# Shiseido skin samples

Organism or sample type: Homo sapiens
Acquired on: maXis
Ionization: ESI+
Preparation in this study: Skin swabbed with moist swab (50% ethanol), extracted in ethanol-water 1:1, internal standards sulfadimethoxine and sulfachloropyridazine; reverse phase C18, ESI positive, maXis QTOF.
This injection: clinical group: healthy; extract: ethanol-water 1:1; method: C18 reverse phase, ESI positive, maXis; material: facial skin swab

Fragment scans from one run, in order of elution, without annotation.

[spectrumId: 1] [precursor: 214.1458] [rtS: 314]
Product m/z, Relative intensity
116.9931, 99
162.0440, 44
165.9244, 97
168.9274, 44
193.9468, 100
196.0159, 55

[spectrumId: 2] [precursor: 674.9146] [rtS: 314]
Product m/z, Relative intensity
89.0674, 4
103.0743, 7
117.0874, 5
133.0933, 4
145.0856, 3
191.1246, 3
249.1711, 4
284.1535, 3
309.1997, 3
459.8158, 3
461.1100, 3
528.7960, 4
559.7146, 3
564.8245, 4
565.4095, 4
568.5823, 3
613.5767, 3
651.6562, 4
671.4152, 8
671.9299, 13
672.4256, 7
674.9137, 100

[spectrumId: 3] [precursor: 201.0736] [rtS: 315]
Product m/z, Relative intensity
99.0475, 16
158.9593, 2
174.9249, 9
176.0213, 4
176.9799, 12
201.0749, 100

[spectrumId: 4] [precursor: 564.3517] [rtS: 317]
Product m/z, Relative intensity
103.0744, 8
147.1072, 6
179.1166, 3
216.1335, 4
228.0646, 3
283.9023, 4
300.8533, 3
307.1601, 3
379.8645, 3
388.9037, 3
447.2727, 4
458.8913, 3
459.8288, 4
467.8264, 3
502.1100, 3
507.5027, 6
519.1494, 3
561.3347, 7
561.8454, 3
561.9086, 3
562.3483, 5
564.3497, 100

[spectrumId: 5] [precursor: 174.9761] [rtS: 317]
Product m/z, Relative intensity
106.9901, 13
138.9574, 10
153.9765, 4
156.9727, 35
174.9757, 100

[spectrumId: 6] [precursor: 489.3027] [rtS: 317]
Product m/z, Relative intensity
103.0756, 8
165.0772, 6
177.1148, 7
183.1288, 7
291.1641, 7
298.1730, 9
314.8668, 7
326.9840, 5
402.8014, 6
403.8615, 7
412.3005, 6
414.1314, 7
420.8323, 6
426.2986, 6
428.8527, 14
446.8597, 7
448.8113, 7
449.2354, 6
450.5502, 6
453.2026, 6
472.8271, 6
489.3036, 100

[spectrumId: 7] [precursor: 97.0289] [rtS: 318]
Product m/z, Relative intensity
79.0038, 10
86.0054, 40
97.0304, 100

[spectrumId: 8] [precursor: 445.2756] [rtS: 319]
Product m/z, Relative intensity
175.9340, 16
199.1664, 12
214.9263, 17
250.8579, 11
253.9162, 11
262.9174, 24
285.8173, 9
327.2785, 9
344.8179, 14
354.9712, 13
362.2995, 9
386.8933, 15
392.8194, 20
411.8321, 16
420.3264, 11
425.8263, 15
428.8476, 12
429.3455, 24
437.8540, 11
442.9255, 11
443.3603, 12
445.2739, 100

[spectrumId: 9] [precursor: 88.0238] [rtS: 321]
Product m/z, Relative intensity
88.0217, 100

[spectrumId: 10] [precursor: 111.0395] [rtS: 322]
Product m/z, Relative intensity
79.0145, 7
88.0234, 78
89.0215, 20
91.0660, 8
92.9477, 12
95.0549, 13
96.0062, 27
97.0282, 100
99.0127, 39
100.0357, 19
106.0323, 4

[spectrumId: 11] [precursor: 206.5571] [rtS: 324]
Product m/z, Relative intensity
105.0334, 100
106.0405, 33
134.9420, 18
152.9561, 17
160.9884, 16
170.9594, 14
175.0924, 11
179.0102, 21
188.9828, 21
197.0131, 11
198.0634, 5

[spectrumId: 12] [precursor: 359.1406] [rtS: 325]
Product m/z, Relative intensity
154.9306, 19
172.9433, 21
190.9542, 16
195.9079, 7
208.9646, 9
227.8990, 6
246.9188, 6
254.9184, 8
272.9292, 8
280.9124, 6
288.8889, 7
299.9052, 7
305.1049, 14
323.1150, 8
332.7359, 6
341.1280, 100
342.1307, 9
343.1370, 8
353.3665, 5
357.2117, 7
357.3598, 5
359.1402, 77

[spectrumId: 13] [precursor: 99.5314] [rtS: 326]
Product m/z, Relative intensity
79.0167, 27
88.0233, 100
97.0303, 77
97.9143, 2

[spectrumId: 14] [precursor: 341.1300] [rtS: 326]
Product m/z, Relative intensity
136.9222, 13
145.0538, 8
154.9327, 8
172.9384, 11
190.9525, 15
199.1714, 13
200.1495, 7
208.9642, 7
252.9088, 9
268.2663, 20
269.2603, 9
272.2035, 7
278.8665, 9
290.8969, 7
297.8979, 7
298.8986, 10
305.1117, 11
311.1400, 7
321.3926, 11
324.1375, 10
330.3925, 7
341.1312, 100

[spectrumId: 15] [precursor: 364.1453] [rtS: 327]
Product m/z, Relative intensity
99.0033, 27
127.1459, 33
154.0533, 26
172.9426, 30
174.9434, 25
189.0785, 30
190.9533, 100
208.9720, 38
214.9806, 31
226.2192, 22
257.8725, 24
260.9084, 28
279.9108, 28
316.9081, 26
336.8830, 27
341.1254, 93
342.1332, 33
343.1303, 21
359.1400, 75
360.1496, 33
361.1299, 25
361.2636, 22

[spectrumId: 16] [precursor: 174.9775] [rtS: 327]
Product m/z, Relative intensity
138.9654, 100
140.9466, 46
156.9718, 37
166.0678, 79

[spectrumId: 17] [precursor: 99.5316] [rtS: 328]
Product m/z, Relative intensity
82.0141, 10
88.0221, 100
91.9362, 4
97.0301, 22

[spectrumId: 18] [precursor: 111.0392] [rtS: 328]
Product m/z, Relative intensity
88.0235, 33
97.0293, 100
100.0324, 17

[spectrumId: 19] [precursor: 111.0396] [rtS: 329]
Product m/z, Relative intensity
88.0266, 47
91.9461, 17
97.0306, 100

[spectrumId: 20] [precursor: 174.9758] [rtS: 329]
Product m/z, Relative intensity
140.9661, 50
156.9623, 100
157.9577, 11
163.9684, 32

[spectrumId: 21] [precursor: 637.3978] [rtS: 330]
Product m/z, Relative intensity
103.0737, 11
121.0872, 8
148.1062, 15
157.1248, 9
299.1209, 7
311.0329, 9
427.7720, 8
447.2354, 12
472.7465, 9
485.7133, 9
491.7325, 7
547.3458, 10
549.3337, 8
598.7767, 12
605.8751, 7
609.3715, 7
634.3774, 11
634.8256, 8
634.9163, 11
635.0135, 8
635.3594, 13
637.3944, 100

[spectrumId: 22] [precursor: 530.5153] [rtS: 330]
Product m/z, Relative intensity
90.0636, 38
229.0815, 40
247.0673, 45
262.9120, 40
263.9119, 43
271.9171, 60
279.1060, 46
399.1178, 38
408.3620, 47
414.3330, 40
426.8501, 47
436.7911, 48
451.4858, 46
466.1502, 43
474.3368, 40
485.4743, 40
497.8058, 38
498.9912, 56
507.4955, 100
508.5111, 42
527.3428, 47
528.3390, 47

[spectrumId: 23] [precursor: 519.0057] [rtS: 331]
Product m/z, Relative intensity
103.0808, 14
135.1144, 12
148.1041, 11
256.9100, 13
314.9559, 12
322.1823, 12
351.9464, 12
395.1894, 19
411.8465, 12
439.8381, 11
447.8156, 11
451.4917, 13
453.3147, 12
473.7884, 11
486.8071, 12
498.4973, 60
498.5557, 11
501.1045, 11
507.4943, 100
508.0110, 30
511.4932, 11
516.4974, 21

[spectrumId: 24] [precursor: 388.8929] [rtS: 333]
Product m/z, Relative intensity
233.1239, 31
263.0826, 29
274.8986, 52
301.9009, 38
312.1541, 38
314.8429, 40
316.8488, 37
318.8567, 32
332.8587, 31
334.8605, 100
337.1121, 39
352.3553, 30
352.8649, 43
355.6848, 31
368.8752, 59
370.8776, 73
386.8930, 43
386.9493, 29
387.0797, 28
387.2135, 34
387.2596, 30
388.8960, 34

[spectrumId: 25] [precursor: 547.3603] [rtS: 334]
Product m/z, Relative intensity
101.0632, 54
133.0884, 100
135.1039, 49
147.0973, 78
161.1183, 46
161.1488, 48
208.0921, 55
221.1203, 50
231.1400, 51
247.0828, 64
257.1988, 55
368.8879, 48
376.1909, 47
377.2273, 49
383.8511, 62
394.8448, 53
505.3117, 60
511.1418, 62
515.7512, 46
516.1923, 51
525.9956, 98
526.3265, 58

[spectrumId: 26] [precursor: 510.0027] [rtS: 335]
Product m/z, Relative intensity
103.0744, 24
118.0956, 15
147.1010, 24
178.1194, 16
191.1283, 15
224.1379, 17
227.0554, 16
257.0026, 15
257.1503, 15
299.1821, 21
367.8250, 15
369.2395, 17
395.8910, 15
433.9463, 24
449.2728, 20
462.7999, 17
464.8149, 20
489.4791, 15
498.4937, 50
507.4944, 100
507.8166, 27
508.0077, 43

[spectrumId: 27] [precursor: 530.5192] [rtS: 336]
Product m/z, Relative intensity
103.0781, 19
131.1103, 33
245.0736, 18
333.3849, 24
359.9006, 21
395.7807, 21
419.3517, 28
442.3667, 32
449.8086, 22
455.2733, 19
469.2233, 21
473.1794, 21
493.0911, 25
502.8228, 22
506.8218, 19
507.4951, 31
508.9661, 30
510.0276, 21
527.3292, 29
527.8271, 100
528.3286, 45
528.6616, 26

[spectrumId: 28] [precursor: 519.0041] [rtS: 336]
Product m/z, Relative intensity
95.0823, 16
147.1196, 18
171.0319, 15
184.0719, 48
211.0547, 15
235.1591, 14
277.0954, 19
290.9000, 15
341.9144, 16
342.9276, 17
365.8282, 17
374.8493, 20
433.2637, 14
480.5198, 17
484.7773, 16
498.4924, 30
500.0941, 16
507.4928, 100
507.9997, 31
516.5098, 15
516.6218, 47
517.3023, 18

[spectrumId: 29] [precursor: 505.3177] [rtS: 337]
Product m/z, Relative intensity
84.0460, 11
117.0941, 13
131.1065, 12
175.1269, 25
246.8706, 16
274.8890, 12
293.1232, 17
311.9731, 13
332.3820, 11
345.1529, 12
368.8703, 11
405.9800, 13
418.0009, 12
424.4928, 12
427.3414, 13
490.9350, 12
498.4909, 15
501.9588, 15
502.2761, 16
503.3193, 100
503.8023, 15
505.3190, 91

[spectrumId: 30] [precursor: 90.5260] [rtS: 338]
Product m/z, Relative intensity
79.0180, 41
79.0489, 2
88.0237, 100
